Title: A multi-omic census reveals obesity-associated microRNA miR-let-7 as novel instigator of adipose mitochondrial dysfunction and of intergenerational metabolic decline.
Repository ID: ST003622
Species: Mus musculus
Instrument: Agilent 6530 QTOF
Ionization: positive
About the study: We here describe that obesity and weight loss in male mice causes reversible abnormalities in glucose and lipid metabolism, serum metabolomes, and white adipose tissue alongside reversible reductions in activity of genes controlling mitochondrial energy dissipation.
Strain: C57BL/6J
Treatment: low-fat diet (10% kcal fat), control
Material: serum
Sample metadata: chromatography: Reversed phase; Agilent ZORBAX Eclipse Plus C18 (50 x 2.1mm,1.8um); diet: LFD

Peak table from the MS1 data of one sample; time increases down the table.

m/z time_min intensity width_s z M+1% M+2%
89.508 1.39 1.5e3 3 - - -
345.130 1.39 1.2e3 1 - - -
202.030 1.39 1.1e3 3 - - -
205.276 1.39 8.4e2 3 - - -
131.036 1.40 1.6e3 2 - - -
472.990 1.40 1.3e3 5 - - -
74.061 1.40 1.2e3 3 - - -
86.060 1.40 9.9e2 2 - - -
427.090 1.40 8.8e2 4 - - -
275.096 1.40 7.4e2 2 - - -
405.024 1.40 2.2e3 3 - - -
427.014 1.40 2.0e3 5 1 27 -
176.104 1.40 1.1e3 4 - - -
398.064 1.40 9.0e2 2 - - -
163.112 1.40 8.8e2 3 - - -
665.017 1.41 3.8e3 3 1 26 13
466.981 1.41 1.9e3 4 - - -
548.979 1.41 1.5e3 3 - - -
879.022 1.41 1.5e3 2 - - -
570.959 1.41 1.2e3 3 - - -
901.001 1.41 9.9e2 2 - - -
413.109 1.41 8.7e2 4 - - -
252.973 1.41 4.1e3 4 - - -
157.014 1.41 3.7e3 2 - - -
111.008 1.41 2.5e3 2 - - -
212.011 1.41 2.5e3 2 - - -
431.011 1.41 2.4e3 2 - - -
444.996 1.41 1.9e3 3 - - -
334.967 1.41 1.5e3 3 - - -
491.087 1.41 1.4e3 2 - - -
258.110 1.41 1.1e3 2 - - -
43.019 1.41 1.1e3 3 - - -
139.003 1.42 4.1e3 3 - - -
615.036 1.42 4.0e3 2 - - -
469.105 1.42 3.3e3 2 - - -
175.118 1.42 3.1e3 6 - - -
423.006 1.42 2.2e3 4 - - -
637.017 1.42 2.0e3 3 - - -
431.006 1.42 1.8e3 3 - - -
623.027 1.42 1.3e3 2 - - -
